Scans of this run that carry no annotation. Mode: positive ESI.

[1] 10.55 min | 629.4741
mz	145.1031	252.2635	282.2750	343.1845	345.2010	346.2071	411.3627	412.3681	627.4552	629.4749
Abund	0.08	0.07	0.14	0.07	1.00	0.34	0.13	0.09	0.23	0.83

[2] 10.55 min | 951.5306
mz	117.0875	199.1068	271.1570	323.2635	948.6805	949.5496	949.6509	949.6923	949.7376	951.5276
Abund	0.06	0.06	0.06	0.06	0.06	0.40	0.09	0.10	0.15	1.00

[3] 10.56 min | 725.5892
mz	117.0916	233.1732	313.1992	389.2484	447.2991	563.3792	679.4585	680.4603	723.5706	725.5886
Abund	0.17	0.09	0.10	0.11	0.11	0.11	0.17	0.14	0.12	1.00

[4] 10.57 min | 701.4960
mz	309.2760	311.2930	415.2045	417.2227	418.2273	697.5643	698.5627	699.4832	699.5555	701.4962
Abund	0.29	0.12	0.13	0.45	0.12	0.10	0.22	0.36	0.33	1.00

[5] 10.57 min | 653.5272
mz	261.1441	337.1036	338.1070	339.1078	361.2352	401.2277	411.3568	651.4589	651.5053	653.5356
Abund	0.05	1.00	0.30	0.05	0.09	0.05	0.06	0.05	0.06	0.24

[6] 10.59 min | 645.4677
mz	149.0572	361.1970	361.2314	389.2288	390.2299	411.3574	412.3619	642.4951	643.4595	645.4717
Abund	0.17	0.26	0.11	0.14	0.11	0.21	0.16	0.16	0.33	1.00

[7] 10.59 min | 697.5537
mz	149.0930	207.1417	221.1366	239.1203	277.1374	387.2453	417.2191	695.5234	695.5959	697.5544
Abund	0.06	0.06	0.06	0.06	0.06	0.06	0.10	0.19	0.06	1.00

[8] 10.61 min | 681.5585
mz	199.1715	337.1028	338.1078	365.1351	366.1376	399.2100	401.2292	679.5074	681.5624
Abund	0.06	0.39	0.09	1.00	0.33	0.07	0.07	0.06	0.39

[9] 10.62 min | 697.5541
mz	149.0953	153.0904	167.1093	415.2082	417.2189	629.4092	630.4182	693.5120	695.5346	697.5573
Abund	0.06	0.07	0.07	0.10	0.09	0.13	0.09	0.07	0.20	1.00

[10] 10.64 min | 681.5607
mz	199.1684	337.1025	338.1073	361.2304	365.1337	366.1388	399.2115	401.2314	679.5028	681.5624
Abund	0.12	0.42	0.07	0.04	1.00	0.24	0.08	0.21	0.04	0.36

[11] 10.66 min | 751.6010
mz	121.0623	309.2729	310.2819	311.2904	343.2237	613.4792	748.5315	749.5359	749.5935	751.6042
Abund	0.08	0.12	0.11	0.13	0.08	0.07	0.09	0.10	0.11	1.00

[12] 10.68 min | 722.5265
mz	117.0919	175.1322	233.1757	283.2618	284.2681	447.2933	621.4211	719.5091	720.5133	720.6263
Abund	0.19	0.16	0.15	1.00	0.35	0.19	0.12	0.18	0.12	0.47

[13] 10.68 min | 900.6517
mz	117.0908	157.1235	175.1339	233.1753	291.2168	360.2455	897.6608	897.7202	898.6771	900.6464
Abund	0.38	0.25	0.35	0.47	0.25	0.25	0.41	0.36	0.50	1.00

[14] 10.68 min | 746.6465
mz	223.1263	309.2779	310.2805	311.2929	325.2023	743.5031	743.5346	744.4811	744.5463	746.6396
Abund	0.05	1.00	0.22	0.11	0.05	0.15	0.17	0.05	0.09	0.10

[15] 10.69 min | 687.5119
mz	217.1598	401.2281	402.2325	403.2455	404.2448	405.2227	429.2588	684.4794	685.5090	687.5124
Abund	0.12	0.42	0.14	1.00	0.18	0.15	0.17	0.20	0.87	0.84

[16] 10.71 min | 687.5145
mz	133.0987	401.2287	402.2375	403.2443	404.2511	405.2260	429.2598	684.4874	685.5082	687.5082
Abund	0.09	0.38	0.15	1.00	0.25	0.21	0.15	0.17	0.61	0.70

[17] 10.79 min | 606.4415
mz	117.0918	175.1326	389.2480	445.2772	447.2925	505.3324	563.3851	603.4493	604.4551	606.4407
Abund	0.47	0.54	0.43	0.31	1.00	0.46	0.52	0.82	0.40	0.50

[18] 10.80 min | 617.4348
mz	229.2021	269.2443	305.1689	317.1722	319.1866	335.1839	359.2227	395.3709	615.4576	617.4420
Abund	0.13	0.13	0.14	0.22	0.34	0.45	0.19	0.23	0.34	1.00

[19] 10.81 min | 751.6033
mz	309.2707	310.2829	311.3123	312.2934	461.2883	748.5332	748.6624	749.5453	749.6059	751.6035
Abund	0.10	0.18	0.07	0.08	0.08	0.06	0.06	0.16	0.14	1.00

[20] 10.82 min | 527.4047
mz	91.0519	95.0869	122.0685	151.1141	241.1197	243.0987	243.1346	244.1381	525.3409	527.4032
Abund	0.08	0.06	0.07	0.07	0.09	0.07	1.00	0.06	0.10	0.44

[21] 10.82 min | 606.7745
mz	117.0910	157.1203	175.1317	186.1222	233.1740	389.2472	447.2896	505.3312	563.3684	604.4644
Abund	0.87	0.39	0.62	0.43	0.66	0.63	1.00	0.62	0.62	0.48

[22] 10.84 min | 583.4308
mz	181.1225	218.0869	299.1606	300.1625	301.1793	329.2117	581.4305	581.4688	583.4279
Abund	0.05	0.05	1.00	0.15	0.04	0.05	0.10	0.04	0.78

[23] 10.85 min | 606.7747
mz	117.0909	175.1324	186.1232	319.1863	389.2513	447.2921	505.3317	563.3743	603.4530	604.4497
Abund	0.57	1.00	0.52	0.53	0.93	0.78	0.73	0.59	0.78	0.54

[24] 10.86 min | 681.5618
mz	183.1006	337.1022	338.1042	361.2363	365.1353	366.1394	367.1388	401.2229	679.5467	681.5634
Abund	0.05	0.41	0.06	0.04	0.93	0.17	0.05	0.06	0.15	1.00

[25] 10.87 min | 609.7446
mz	117.0899	186.1217	233.1763	389.2461	409.2625	447.2927	505.3336	563.3801	607.4650	609.7428
Abund	0.36	0.19	0.27	0.37	0.20	0.51	0.37	0.28	0.30	1.00

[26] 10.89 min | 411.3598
mz	100.1090	107.0509	107.0972	111.1097	135.1139	173.1326	214.2579	231.2096	233.0749	411.3625
Abund	0.07	0.06	0.09	0.07	0.13	0.13	0.06	0.09	0.08	1.00

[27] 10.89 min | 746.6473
mz	262.2516	263.2544	309.2761	310.2776	311.2943	545.5079	743.5725	744.5202	744.8467	746.6473
Abund	0.12	0.08	1.00	0.27	0.18	0.09	0.12	0.11	0.15	0.09

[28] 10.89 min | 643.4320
mz	227.1249	233.0745	345.1981	359.1767	385.2321	386.2359	389.2245	390.2318	641.4761	643.4323
Abund	0.12	0.37	0.10	0.11	0.29	0.10	0.10	0.11	0.23	1.00

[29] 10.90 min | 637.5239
mz	109.0604	151.1108	165.0929	209.1172	325.1966	337.1030	385.2337	635.4739	635.5045	637.5331
Abund	0.09	0.09	0.09	0.14	0.13	0.17	0.14	0.18	0.14	1.00

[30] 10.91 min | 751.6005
mz	145.0993	207.1414	227.2010	309.2796	310.2823	311.2928	312.2997	469.2955	749.5016	751.6036
Abund	0.05	0.06	0.11	0.05	0.12	0.09	0.04	0.05	0.06	1.00

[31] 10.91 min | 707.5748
mz	227.2047	283.2616	310.2842	311.2918	365.1334	366.1358	643.4261	704.5263	705.5284	707.5769
Abund	0.06	0.06	0.05	0.17	1.00	0.19	0.13	0.07	0.15	0.72

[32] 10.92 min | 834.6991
mz	309.2782	310.2786	311.2914	634.5811	764.5607	765.5598	766.5689	831.5575	831.5936	834.6891
Abund	1.00	0.34	0.10	0.11	0.83	0.47	0.12	0.17	0.23	0.40

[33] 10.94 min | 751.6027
mz	180.1083	219.1777	227.1991	303.1943	309.2799	310.2823	311.2909	465.3397	748.5350	751.6025
Abund	0.04	0.05	0.24	0.04	0.13	0.17	0.08	0.06	0.04	1.00

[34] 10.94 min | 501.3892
mz	133.0993	145.1025	149.1038	199.1737	243.1397	259.0922	498.7233	499.3725	501.3891
Abund	0.06	0.12	0.05	0.16	0.07	0.07	0.05	0.07	1.00

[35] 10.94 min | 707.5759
mz	265.1459	293.1674	309.2819	311.2911	365.1341	366.1358	703.5056	704.5104	705.5345	707.5753
Abund	0.06	0.07	0.06	0.16	1.00	0.31	0.12	0.14	0.15	0.94

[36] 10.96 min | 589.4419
mz	305.1706	306.1754	587.4261	589.4391
Abund	1.00	0.20	0.12	0.38

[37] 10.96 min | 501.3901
mz	109.1026	119.0893	121.0981	161.1304	185.1246	199.1673	199.1981	365.1311	386.3053	501.3894
Abund	0.07	0.07	0.07	0.07	0.07	0.09	0.08	0.11	0.07	1.00

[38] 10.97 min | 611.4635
mz	233.1135	327.1906	329.2073	330.2091	411.3592	545.4135	609.4155	609.5005	609.7444	611.4603
Abund	0.18	0.53	1.00	0.13	0.17	0.18	0.45	0.21	0.33	0.80

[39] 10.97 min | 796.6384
mz	115.0752	175.1327	227.1980	233.1707	271.2352	311.2914	337.1023	447.2932	483.3852	796.6371
Abund	0.11	0.09	1.00	0.16	0.08	0.11	0.29	0.08	0.15	0.36

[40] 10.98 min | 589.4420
mz	217.1193	305.1713	306.1735	307.1770	319.1879	333.2104	587.4335	589.4442
Abund	0.05	1.00	0.14	0.05	0.04	0.05	0.07	0.22

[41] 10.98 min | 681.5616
mz	283.2624	337.1027	338.1068	365.1342	366.1376	399.2151	401.2242	679.4838	679.5495	681.5621
Abund	0.05	0.47	0.07	1.00	0.13	0.05	0.06	0.04	0.19	0.86

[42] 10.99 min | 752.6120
mz	161.1302	175.1085	227.2007	228.2038	310.2793	312.2964	749.5549	749.6016	750.5958	752.6098
Abund	0.07	0.10	0.90	0.15	0.07	0.10	0.10	0.07	0.07	1.00

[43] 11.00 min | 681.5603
mz	284.2630	337.1048	338.1071	365.1335	366.1402	367.1406	399.2154	401.2327	679.5493	681.5620
Abund	0.05	0.39	0.09	1.00	0.33	0.07	0.06	0.07	0.26	0.91

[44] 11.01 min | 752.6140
mz	133.0829	227.1987	228.2015	310.2807	465.3376	749.5080	749.5894	750.5387	750.8392	752.6068
Abund	0.08	0.85	0.14	0.10	0.08	0.06	0.07	0.09	0.07	1.00

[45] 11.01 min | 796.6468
mz	115.0737	175.1281	227.2000	228.2033	271.2285	337.1037	563.3715	793.5735	794.5916	796.6467
Abund	0.08	0.07	1.00	0.28	0.11	0.08	0.09	0.08	0.12	0.36

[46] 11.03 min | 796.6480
mz	108.0857	109.0639	113.1301	117.0949	133.0836	227.1994	228.2011	337.1018	409.2790	796.6439
Abund	0.07	0.05	0.05	0.10	0.06	1.00	0.15	0.12	0.06	0.31

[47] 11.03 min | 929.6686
mz	157.1224	159.1391	175.1315	233.1707	291.2138	360.2467	621.4124	926.6852	927.6638	929.6558
Abund	0.35	0.26	0.43	0.39	0.33	0.28	0.31	0.42	0.54	1.00

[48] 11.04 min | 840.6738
mz	117.0925	119.0833	157.1260	177.1107	207.1342	227.1990	228.2020	283.2628	838.5674	840.6706
Abund	0.08	0.05	0.06	0.07	0.05	1.00	0.11	0.11	0.05	0.40

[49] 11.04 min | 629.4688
mz	233.0777	283.2607	317.1696	343.1833	345.2027	347.2170	371.2426	373.2359	627.4592	629.4706
Abund	0.55	1.00	0.42	0.29	0.33	0.75	0.31	0.26	0.41	0.91

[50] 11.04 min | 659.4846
mz	309.2787	310.2798	311.2939	345.2375	373.2369	375.2111	401.2282	403.2477	657.4692	659.4796
Abund	0.78	0.18	0.14	0.23	0.26	0.22	0.23	0.52	0.32	1.00

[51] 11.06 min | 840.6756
mz	117.0906	133.0861	227.1991	228.2047	265.1383	271.2641	283.2596	838.5912	838.6384	840.6761
Abund	0.06	0.08	1.00	0.19	0.05	0.06	0.10	0.06	0.05	0.33

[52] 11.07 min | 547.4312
mz	105.0695	165.0909	223.1276	233.1126	235.1298	236.1310	261.1425	263.1656	545.4077	547.4279
Abund	0.05	0.05	0.09	0.15	1.00	0.10	0.08	0.05	0.12	0.34

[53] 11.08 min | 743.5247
mz	117.0906	157.1190	175.1335	233.1750	309.2769	389.2472	447.2918	505.3367	741.5594	743.5237
Abund	0.42	0.23	0.34	0.31	1.00	0.24	0.53	0.20	0.44	0.39

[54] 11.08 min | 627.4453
mz	117.0902	175.1336	233.1720	279.1938	389.2472	447.2977	505.3344	621.4246	624.4686	625.4745
Abund	0.85	1.00	0.47	0.53	0.86	0.61	0.61	0.48	0.65	0.99

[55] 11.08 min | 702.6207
mz	209.1529	309.2766	310.2797	311.2963	312.2916	365.1346	417.2275	419.2351	699.4791	699.5298
Abund	0.06	1.00	0.16	0.17	0.12	0.08	0.21	0.09	0.09	0.06

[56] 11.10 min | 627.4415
mz	117.0899	175.1296	233.1714	389.2476	447.2888	505.3334	563.3723	621.4161	624.4652	625.4798
Abund	0.51	0.67	0.65	0.49	0.94	0.57	0.52	0.95	1.00	0.72

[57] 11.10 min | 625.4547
mz	117.0881	157.1207	175.1324	211.0919	233.1751	395.3609	447.2902	563.3776	621.4135	623.4645
Abund	0.15	0.16	0.19	0.39	0.24	0.10	0.10	0.19	0.14	1.00

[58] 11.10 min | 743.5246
mz	117.0912	157.1207	175.1338	233.1719	309.2763	447.2894	737.5004	741.5312	741.5687	743.5228
Abund	0.42	0.55	0.53	0.45	1.00	0.49	0.32	0.46	0.43	0.48

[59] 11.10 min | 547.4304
mz	205.1404	233.1165	234.1168	235.1291	236.1327	261.1483	262.1469	337.1013	545.4164	547.4337
Abund	0.07	0.13	0.09	1.00	0.10	0.07	0.11	0.18	0.23	0.38

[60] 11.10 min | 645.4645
mz	233.0772	283.2633	333.1671	334.1736	335.1751	359.1909	361.1980	643.4650	643.4871	645.4672
Abund	0.10	0.08	0.20	0.06	0.06	0.06	0.05	0.16	0.16	1.00

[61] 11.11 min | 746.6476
mz	117.0930	233.1728	309.2785	310.2812	311.2911	409.2622	447.2905	467.3042	743.5368	744.8359
Abund	0.06	0.06	1.00	0.23	0.07	0.08	0.04	0.10	0.07	0.13

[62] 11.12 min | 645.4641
mz	233.0836	333.1619	361.1906	363.2151	363.2635	389.2279	487.3733	643.4504	643.4907	645.4619
Abund	0.06	0.23	0.08	0.07	0.09	0.06	0.09	0.20	0.19	1.00

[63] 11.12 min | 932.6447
mz	157.1206	186.1231	215.1445	233.1752	447.2909	929.1656	929.6669	930.1727	930.6561	932.6451
Abund	0.30	0.33	0.30	0.41	0.30	0.74	1.00	0.63	0.62	0.74

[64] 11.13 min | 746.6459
mz	309.2768	310.2785	311.2913	409.2681	447.2876	737.5067	743.5696	744.4973	744.5412	744.8437
Abund	1.00	0.32	0.08	0.09	0.09	0.07	0.07	0.09	0.07	0.17

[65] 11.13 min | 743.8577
mz	117.0905	175.1360	233.1753	309.2781	389.2535	447.2917	505.3307	621.4069	679.4582	741.5216
Abund	0.41	0.38	0.41	1.00	0.40	0.48	0.43	0.27	0.28	0.53

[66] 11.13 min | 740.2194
mz	117.0888	175.1320	186.1227	215.1425	233.1743	291.2169	447.2897	505.3323	621.4142	737.5076
Abund	0.91	1.00	0.64	0.72	0.93	0.45	0.81	0.44	0.64	0.45

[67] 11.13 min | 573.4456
mz	261.1063	261.1444	262.1460	275.1609	289.1762	337.1003	411.3634	412.3568	571.4257	573.4476
Abund	0.07	1.00	0.18	0.07	0.12	0.13	0.51	0.11	0.14	0.58

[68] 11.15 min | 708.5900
mz	117.0918	151.1097	175.1074	227.1987	228.2000	365.1329	366.1346	705.5224	706.5406	708.5806
Abund	0.05	0.07	0.05	1.00	0.07	0.99	0.14	0.07	0.06	0.54

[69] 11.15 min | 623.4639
mz	117.0919	175.1342	233.1730	389.2515	447.2887	505.3317	563.3712	621.4160	621.4719	623.4584
Abund	0.78	0.62	0.59	0.36	0.54	0.83	0.28	0.42	0.31	1.00

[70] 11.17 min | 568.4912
mz	107.0871	109.0661	121.1050	133.0840	139.1127	145.0983	151.0731	221.1546	411.3591	412.3702
Abund	0.11	0.11	0.10	0.09	0.12	0.11	0.23	0.15	1.00	0.13

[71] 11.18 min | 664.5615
mz	227.1993	228.2027	263.1613	365.1344	383.2126	593.4525	594.4491	661.4986	662.4861	664.5553
Abund	1.00	0.14	0.14	0.32	0.19	0.23	0.14	0.38	0.16	0.48

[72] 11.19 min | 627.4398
mz	117.0903	175.1321	233.1732	389.2489	438.2867	447.2920	505.3326	563.3722	621.4147	625.4889
Abund	0.76	0.60	0.51	0.72	0.42	1.00	0.84	0.47	0.62	0.46

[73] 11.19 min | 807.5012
mz	283.2610	337.1022	338.1082	381.2573	493.3839	494.3873	495.3953
Abund	0.09	0.33	0.08	0.04	1.00	0.24	0.04

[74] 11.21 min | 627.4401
mz	175.1331	233.1721	389.2517	409.2655	447.2896	467.3120	505.3333	563.3737	621.4193	625.4834
Abund	0.62	0.57	0.62	0.35	1.00	0.35	0.72	0.72	0.72	0.35

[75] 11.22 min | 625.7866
mz	117.0903	175.1324	186.1228	215.1448	233.1737	389.2492	447.2906	505.3304	563.3737	621.4176
Abund	0.68	1.00	0.50	0.50	0.73	0.72	0.88	0.90	0.86	0.72

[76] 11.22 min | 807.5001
mz	283.2619	337.1037	338.1053	381.2586	493.3852	494.3876	495.3900
Abund	0.04	0.29	0.08	0.05	1.00	0.28	0.06

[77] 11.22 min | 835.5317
mz	365.1340	366.1406	493.3846	494.3882	495.3958	833.5965	833.6941
Abund	0.82	0.16	1.00	0.24	0.08	0.04	0.04

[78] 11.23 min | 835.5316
mz	117.0895	175.1334	309.2740	365.1346	366.1388	493.3849	494.3866	833.6288
Abund	0.04	0.04	0.06	0.89	0.16	1.00	0.32	0.05

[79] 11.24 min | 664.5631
mz	133.0892	133.1028	227.1996	228.2026	325.1923	365.1336	599.4649	661.4785	664.5602
Abund	0.04	0.05	1.00	0.09	0.08	0.10	0.04	0.12	0.30

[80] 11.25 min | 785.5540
mz	175.1383	291.1629	309.2811	501.2828	527.3945	783.5340	783.5688	783.6087	783.8595	785.5504
Abund	0.19	0.20	0.26	0.18	0.22	0.53	0.43	0.44	0.17	1.00

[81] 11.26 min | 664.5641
mz	133.1001	227.2002	228.2059	365.1359	383.2165	661.4775	662.4839	662.5358	664.5566
Abund	0.05	1.00	0.10	0.10	0.09	0.11	0.04	0.06	0.31

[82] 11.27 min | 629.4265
mz	175.1309	233.1744	283.2626	389.2535	447.2922	505.3300	563.3716	621.4165	627.4578	629.4233
Abund	0.24	0.29	1.00	0.25	0.32	0.35	0.26	0.41	0.51	0.59

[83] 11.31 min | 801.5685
mz	117.0924	157.1195	175.1315	233.1741	349.2584	679.4650	795.5404	797.5728	799.5358	799.6116
Abund	0.71	0.40	0.73	0.78	0.43	0.37	0.45	0.39	0.59	1.00

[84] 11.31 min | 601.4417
mz	298.2813	315.1525	317.1712	318.1800	319.1882	343.2151	365.1342	445.3614	599.4277	601.4376
Abund	0.19	1.00	0.71	0.29	0.73	0.20	0.33	0.32	0.54	0.44

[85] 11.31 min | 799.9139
mz	115.0766	117.0934	157.1217	175.1306	227.1988	233.1734	621.4137	795.5477	796.6616	797.5788
Abund	0.72	0.74	0.42	0.64	0.58	0.60	0.44	0.38	0.59	1.00

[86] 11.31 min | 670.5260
mz	307.2623	323.2559	383.2181	385.1919	385.2356	386.2384	387.2516	667.4885	668.4970	670.5270
Abund	0.10	0.26	0.17	0.09	0.14	0.13	0.20	0.22	0.14	1.00

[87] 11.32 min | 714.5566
mz	185.1177	233.0749	283.2715	323.2593	401.2302	417.2240	711.5165	711.5941	712.5270	714.5527
Abund	0.10	0.12	0.09	0.09	0.15	0.12	0.16	0.11	0.19	1.00

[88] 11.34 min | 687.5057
mz	401.2267	402.2316	685.4990	687.5107
Abund	1.00	0.21	0.49	0.14

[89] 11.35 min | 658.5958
mz	235.1295	309.2757	310.2803	311.2945	343.2275	345.2032	346.2025	375.2119	389.2364	655.4941
Abund	0.05	1.00	0.24	0.12	0.05	0.12	0.08	0.10	0.05	0.09

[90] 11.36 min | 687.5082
mz	113.0601	283.2588	401.2283	402.2293	403.2309	404.2439	684.5228	685.4991	687.5090
Abund	0.05	0.09	1.00	0.26	0.05	0.04	0.04	0.78	0.35

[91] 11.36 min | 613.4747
mz	275.2705	309.2754	317.1650	327.1913	328.1940	329.2092	330.2022	458.3687	611.4626	613.4833
Abund	0.21	0.30	0.21	0.47	0.37	1.00	0.15	0.23	0.29	0.50

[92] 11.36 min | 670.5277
mz	283.2571	323.2592	365.1333	384.2229	385.2355	387.2465	443.3409	667.4905	668.4889	670.5252
Abund	0.11	0.13	0.10	0.13	0.10	0.23	0.08	0.27	0.19	1.00

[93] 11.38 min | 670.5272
mz	283.2584	323.2608	333.2335	365.1325	366.1387	369.2592	383.2197	667.4880	668.4924	670.5282
Abund	0.05	0.06	0.07	0.07	0.07	0.05	0.08	0.40	0.15	1.00

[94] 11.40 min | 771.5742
mz	235.0910	486.2900	487.2948	489.2830	767.5521	768.5333	768.5736	769.5565	769.6111	771.5786
Abund	0.17	0.29	0.38	0.25	0.33	0.17	0.20	0.91	0.97	1.00

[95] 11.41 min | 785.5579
mz	119.0854	175.1269	333.1987	446.2339	501.2845	608.5627	781.6363	783.5436	783.6317	785.5577
Abund	0.11	0.13	0.09	0.11	0.15	0.12	0.19	0.41	0.19	1.00

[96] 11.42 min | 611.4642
mz	153.0921	165.0849	243.1281	301.1752	309.2779	327.1912	329.2075	457.3664	609.5206	611.4631
Abund	0.14	0.13	0.18	0.21	0.23	1.00	0.34	0.16	0.20	0.71

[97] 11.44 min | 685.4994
mz	401.2269	402.2307	403.2419	681.5645	682.5649	683.4816	683.5717	685.4966
Abund	1.00	0.25	0.10	0.10	0.24	0.09	0.08	0.57

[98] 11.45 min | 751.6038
mz	158.9626	227.2009	278.1831	309.2763	310.2835	311.2871	748.5899	749.5682	749.6091	751.6046
Abund	0.05	0.30	0.05	0.06	0.09	0.09	0.09	0.07	0.08	1.00

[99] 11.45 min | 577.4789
mz	133.1016	137.0953	183.1022	227.1997	228.2017	291.1941	319.2227	337.1040	575.4566	577.4807
Abund	0.15	0.10	0.16	1.00	0.16	0.10	0.12	0.17	0.39	0.40

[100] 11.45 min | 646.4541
mz	157.1209	175.1302	291.2176	337.1098	389.2481	447.2889	505.3386	563.3633	643.4806	644.4914
Abund	0.40	0.53	0.51	0.69	0.54	0.48	0.47	0.39	1.00	0.57

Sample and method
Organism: Homo sapiens
Mass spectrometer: maXis
Study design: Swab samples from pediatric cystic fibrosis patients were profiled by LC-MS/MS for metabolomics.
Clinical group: pediatric cystic fibrosis
Method: maXis LC-MS/MS
Project: Pediatric CF samples
